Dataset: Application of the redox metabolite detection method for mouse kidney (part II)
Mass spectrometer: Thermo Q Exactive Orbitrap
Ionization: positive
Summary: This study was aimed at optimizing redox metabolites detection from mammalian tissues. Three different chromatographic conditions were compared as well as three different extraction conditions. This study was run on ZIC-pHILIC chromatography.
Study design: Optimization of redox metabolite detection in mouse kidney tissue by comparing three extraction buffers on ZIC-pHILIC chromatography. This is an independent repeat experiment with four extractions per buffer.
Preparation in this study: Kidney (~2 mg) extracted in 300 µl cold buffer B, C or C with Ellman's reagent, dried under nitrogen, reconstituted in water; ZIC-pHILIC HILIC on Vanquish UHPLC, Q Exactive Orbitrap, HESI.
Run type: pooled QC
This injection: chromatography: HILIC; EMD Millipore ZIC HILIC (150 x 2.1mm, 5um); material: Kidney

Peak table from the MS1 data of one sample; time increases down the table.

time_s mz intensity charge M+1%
345 162.066 2.2e5 - -
345 310.059 8.5e4 - -
345 308.279 7.8e4 - -
345 162.092 7.5e4 - -
345 573.492 7.3e4 - -
345 197.154 6.5e4 - -
345 217.191 6.5e4 - -
345 220.178 4.9e4 - -
345 247.227 4.5e4 - -
346 233.113 1.7e5 - -
346 200.032 1.5e5 - -
346 232.129 1.3e5 - -
346 180.110 1.3e5 - -
346 240.053 9.8e4 - -
346 319.140 6.9e4 - -
346 122.060 5.8e4 - -
346 184.133 4.6e4 - -
348 550.217 7.1e4 - -
348 98.984 7.0e4 - -
348 139.018 5.4e4 - -
349 163.073 4.0e5 - -
349 452.139 3.6e5 - -
349 205.121 1.8e5 - -
349 389.091 1.4e5 - -
349 222.014 1.0e5 - -
349 332.005 9.2e4 - -
349 148.025 7.0e4 - -
349 185.092 6.7e4 - -
349 228.207 5.5e4 - -
349 186.185 5.4e4 - -
350 137.040 3.8e5 - -
350 144.065 3.7e5 - -
350 102.091 1.5e5 - -
350 474.121 1.1e5 - -
350 162.063 1.0e5 - -
350 405.300 6.5e4 - -
352 202.119 3.7e5 - -
352 186.113 3.6e5 - -
352 85.028 2.9e5 - -
352 162.086 2.6e5 - -
352 342.177 2.4e5 - -
352 162.133 1.6e5 - -
352 152.071 1.1e5 - -
352 269.107 1.1e5 - -
352 758.222 8.9e4 - -
352 617.179 7.5e4 - -
353 205.120 3.1e5 - -
353 293.075 2.2e5 - -
353 395.044 1.8e5 - -
353 137.053 1.5e5 - -
353 250.051 1.1e5 - -
353 239.149 1.1e5 - -
353 117.102 1.1e5 - -
353 221.154 8.7e4 - -
353 246.032 7.5e4 - -
353 244.191 7.2e4 - -
353 156.138 6.9e4 - -
355 139.112 1.5e5 - -
355 287.221 9.8e4 - -
355 169.086 9.4e4 - -
355 135.080 9.1e4 - -
356 270.085 3.2e5 - -
356 193.155 3.2e5 - -
356 472.124 2.3e5 - -
356 400.183 1.5e5 - -
356 254.175 8.6e4 - -
356 153.128 8.5e4 - -
358 205.047 1.3e5 - -
358 127.075 9.2e4 - -
358 354.285 7.3e4 - -
359 141.066 3.4e5 - -
359 321.202 2.6e5 - -
359 427.109 2.5e5 - -
359 127.073 2.1e5 - -
359 418.120 1.9e5 - -
359 205.121 1.7e5 - -
359 287.160 1.3e5 - -
359 144.927 1.2e5 - -
361 313.052 3.9e5 - -
361 267.134 3.0e5 - -
361 140.068 1.2e5 - -
361 233.174 1.2e5 - -
361 137.003 1.1e5 - -
361 106.086 1.0e5 - -
362 119.093 3.2e5 - -
362 236.168 3.2e5 - -
362 372.066 2.5e5 - -
362 473.178 2.3e5 - -
362 173.056 2.0e5 - -
362 151.061 2.0e5 - -
362 357.188 1.9e5 - -
362 246.108 1.9e5 - -
362 111.117 1.2e5 - -
362 186.149 1.2e5 - -
364 176.139 2.1e5 - -
364 218.114 1.4e5 - -
364 191.175 1.3e5 - -
364 215.158 1.2e5 - -
364 253.180 1.2e5 - -
364 174.112 1.1e5 - -
365 313.143 2.8e5 - -
365 92.110 1.1e5 - -
365 74.060 9.6e4 - -
365 91.769 9.5e4 - -
365 306.300 9.0e4 - -
365 256.175 8.6e4 - -
367 104.053 2.5e5 - -
367 257.147 2.3e5 - -
367 101.060 1.4e5 - -
367 192.138 1.2e5 - -
367 317.149 1.1e5 - -
367 177.091 8.7e4 - -
368 218.139 2.0e5 - -
368 189.074 1.5e5 - -
368 115.076 1.2e5 - -
368 572.489 1.2e5 - -
368 186.197 6.0e4 - -
370 251.185 2.0e5 - -
370 183.078 1.2e5 - -
370 287.222 8.6e4 - -
370 227.043 7.5e4 - -
370 354.285 7.2e4 - -
371 211.069 3.0e5 - -
371 161.092 1.2e5 - -
371 84.044 1.0e5 - -
373 506.054 2.4e5 - -
373 234.145 1.9e5 - -
373 144.927 1.5e5 - -
373 392.288 1.3e5 - -
373 792.590 1.1e5 - -
373 149.060 8.3e4 - -
373 312.167 7.6e4 - -
373 464.144 7.2e4 - -
373 250.188 5.7e4 - -
374 172.060 2.4e5 - -
374 209.154 1.6e5 - -
374 227.079 1.3e5 - -
374 233.003 1.1e5 - -
374 236.998 9.7e4 - -
374 145.170 9.5e4 - -
374 437.346 8.6e4 - -
374 503.040 8.5e4 - -
374 735.573 7.1e4 - -
374 252.123 6.1e4 - -
374 528.035 5.7e4 - -
374 432.238 5.2e4 - -
376 241.999 1.6e5 - -
376 387.176 1.6e5 - -
376 243.053 1.3e5 - -
376 236.113 1.1e5 - -
376 492.405 1.1e5 - -
376 178.123 1.1e5 - -
376 98.984 1.0e5 - -
376 180.159 8.3e4 - -
376 332.999 8.2e4 - -
376 250.086 8.2e4 - -
376 232.170 8.2e4 - -
376 576.411 6.7e4 - -
376 298.347 6.0e4 - -
377 481.059 3.9e5 1 21
377 359.145 2.2e5 - -
377 249.102 1.1e5 - -
377 340.268 7.1e4 - -
377 760.585 7.1e4 - -
377 163.112 6.2e4 - -
377 388.342 4.8e4 - -
379 102.055 1.4e5 - -
379 215.164 6.1e4 - -
379 406.209 6.0e4 - -
379 338.342 6.0e4 - -
379 191.111 5.8e4 - -
379 318.191 4.8e4 - -
379 156.102 3.9e4 - -
380 286.140 6.8e4 - -
380 248.008 6.1e4 - -
380 244.191 5.7e4 - -
382 203.103 2.2e5 - -
382 316.176 1.6e5 - -
382 361.016 8.6e4 - -
382 361.041 8.5e4 - -
382 178.986 6.8e4 - -
382 482.406 5.5e4 - -
382 364.137 5.4e4 - -
382 222.113 5.2e4 - -
382 147.076 5.1e4 - -
382 169.086 4.8e4 - -
382 107.070 4.5e4 - -
382 326.147 4.2e4 - -
382 195.138 4.2e4 - -
382 600.520 3.8e4 - -
383 339.059 3.5e5 1 13
383 408.273 7.6e4 - -
383 129.066 6.7e4 - -
383 168.123 6.1e4 - -
383 201.087 6.0e4 - -
383 145.122 4.2e4 - -
383 422.338 4.1e4 - -
383 114.055 3.7e4 - -
383 447.397 3.7e4 - -
385 176.128 1.2e5 - -
385 162.112 7.4e4 - -
385 229.216 5.7e4 - -
385 319.136 5.2e4 - -
385 148.025 5.0e4 - -
385 240.096 4.9e4 - -
385 878.814 4.1e4 - -
385 235.154 3.8e4 - -
386 119.016 2.0e5 - -
386 171.100 1.1e5 - -
386 146.081 6.8e4 - -
386 152.071 6.4e4 - -
386 248.113 5.6e4 - -
386 173.042 4.5e4 - -
386 305.252 4.2e4 - -
386 229.086 3.9e4 - -
388 423.198 1.3e5 - -
388 545.461 1.1e5 - -
388 203.139 4.7e4 - -
388 164.092 4.5e4 - -
388 212.104 4.0e4 - -
388 685.203 3.6e4 - -
389 199.064 7.9e4 - -
389 198.087 4.5e4 - -
391 465.377 4.4e4 - -
392 209.019 3.9e5 - -
392 260.053 1.4e5 - -
392 619.164 4.0e4 - -
392 288.196 3.3e4 - -
394 231.000 1.7e5 - -
394 232.094 1.6e5 - -
394 298.347 4.2e4 - -
394 312.992 3.8e4 - -
394 111.055 3.8e4 - -
394 348.070 3.7e4 - -
394 231.159 3.6e4 - -
394 294.206 3.3e4 - -
395 244.093 3.8e5 1 9
395 186.076 2.4e5 - -
395 267.155 2.3e5 - -
395 159.076 1.6e5 - -
395 112.051 1.5e5 - -
395 508.276 1.4e5 - -
395 195.061 1.3e5 - -
395 238.180 6.5e4 - -
395 286.996 6.4e4 - -
395 160.024 6.3e4 - -
395 289.176 4.7e4 - -
395 334.974 4.4e4 - -
395 202.108 4.2e4 - -
395 168.138 4.0e4 - -
395 228.134 3.7e4 - -
395 200.017 3.5e4 - -
395 256.175 3.4e4 - -
397 141.066 1.3e5 - -
397 476.199 5.6e4 - -
397 573.492 3.5e4 - -
398 196.133 8.3e4 - -
398 275.160 7.0e4 - -
398 322.187 6.5e4 - -
398 164.128 4.5e4 - -
398 223.092 4.3e4 - -
398 245.161 4.3e4 - -
398 236.149 3.5e4 - -
400 266.075 1.4e5 - -
400 318.166 1.0e5 - -
400 178.035 8.7e4 - -
400 245.082 6.5e4 - -
400 168.066 5.7e4 - -
400 118.091 4.6e4 - -
400 245.077 4.5e4 - -
400 274.128 4.2e4 - -
400 100.039 3.5e4 - -
401 191.103 1.9e5 - -
401 174.998 1.9e5 - -
401 267.059 1.6e5 - -
401 224.113 1.3e5 - -
401 229.155 1.2e5 - -
401 196.980 7.4e4 - -
401 340.972 6.4e4 - -
401 246.095 6.1e4 - -
401 256.129 6.1e4 - -
401 165.091 5.0e4 - -
401 451.008 4.7e4 - -
401 269.113 3.8e4 - -
403 295.129 1.9e5 - -
403 187.108 8.8e4 - -
403 283.126 5.5e4 - -
403 244.933 5.2e4 - -
403 224.186 4.9e4 - -
403 217.068 4.6e4 - -
403 360.201 3.7e4 - -
404 182.048 6.6e4 - -
406 301.151 1.7e5 - -
406 220.118 5.2e4 - -
406 123.964 4.1e4 - -
406 189.074 3.7e4 - -
407 194.048 3.7e5 - -
407 153.041 1.7e5 - -
407 197.005 1.6e5 - -
407 198.099 5.3e4 - -
407 313.176 4.6e4 - -
407 210.170 3.6e4 - -
409 131.118 4.0e4 - -
410 218.987 8.9e4 - -
410 407.999 5.4e4 - -
410 444.332 3.7e4 - -
410 539.164 3.5e4 - -
412 175.023 3.7e5 - -
412 282.120 2.7e5 - -
412 204.134 1.9e5 - -
412 190.013 7.0e4 - -
412 170.082 6.7e4 - -
412 303.082 5.3e4 - -
412 405.300 4.9e4 - -
412 292.175 4.9e4 - -
412 351.008 3.7e4 - -
413 127.050 3.7e5 - -
413 188.128 2.1e5 - -
413 187.058 1.1e5 - -
413 322.910 7.3e4 - -
413 158.045 6.8e4 - -
413 190.997 5.6e4 - -
413 183.138 4.6e4 - -
413 142.086 4.0e4 - -
413 878.815 3.5e4 - -
415 148.097 3.4e5 - -
415 170.084 1.3e5 - -
415 304.103 7.6e4 - -
415 244.111 6.4e4 - -
415 234.134 5.6e4 - -
415 200.068 4.7e4 - -
415 620.437 3.8e4 - -
415 344.035 3.4e4 - -
416 197.053 5.1e4 - -
416 214.948 4.7e4 - -
416 685.204 4.3e4 - -
416 244.118 3.9e4 - -
418 176.992 2.2e5 - -
418 175.071 1.6e5 - -
418 172.037 1.5e5 - -
418 168.946 5.5e4 - -
418 217.107 5.2e4 - -
418 217.082 3.3e4 - -
418 315.253 3.3e4 - -
419 198.974 2.6e5 - -
419 616.177 2.6e5 1 43
419 273.048 2.1e5 - -
419 160.097 1.9e5 - -
419 481.059 1.5e5 - -
419 280.150 1.3e5 - -
419 217.118 8.7e4 - -
419 173.056 6.4e4 - -
419 107.070 5.0e4 - -
419 306.300 4.2e4 - -
419 103.050 4.2e4 - -
419 318.154 4.1e4 - -
419 456.163 3.9e4 - -
419 146.081 3.8e4 - -
419 243.170 3.7e4 - -
419 210.112 3.6e4 - -
419 159.157 3.2e4 - -
421 267.038 1.7e5 - -
421 302.160 6.8e4 - -
421 162.050 6.4e4 - -
421 202.043 4.8e4 - -
421 102.055 4.6e4 - -
421 376.060 3.8e4 - -
422 177.087 3.0e5 - -
422 192.074 2.4e5 - -
422 126.103 7.5e4 - -
422 269.034 7.3e4 - -
422 125.096 6.2e4 - -
422 576.411 5.8e4 - -
422 338.342 5.8e4 - -
422 235.092 5.3e4 - -
422 200.201 5.1e4 - -
422 118.091 4.9e4 - -
422 154.086 4.7e4 - -
422 160.133 4.7e4 - -
422 247.227 4.4e4 - -
422 156.102 3.6e4 - -
422 214.056 3.3e4 - -
424 96.068 5.9e4 - -
424 127.112 5.7e4 - -
424 395.097 5.5e4 - -
424 168.066 5.5e4 - -
424 352.973 5.0e4 - -
424 222.113 5.0e4 - -
424 139.075 5.0e4 - -
424 294.206 3.9e4 - -
425 124.100 3.3e5 - -
425 171.090 3.1e5 - -
425 166.072 2.9e5 - -
425 109.076 6.0e4 - -
425 129.102 5.3e4 - -
425 77.091 5.2e4 - -
425 199.069 4.9e4 - -
425 118.082 4.4e4 - -
425 165.091 4.3e4 - -
425 198.124 4.2e4 - -
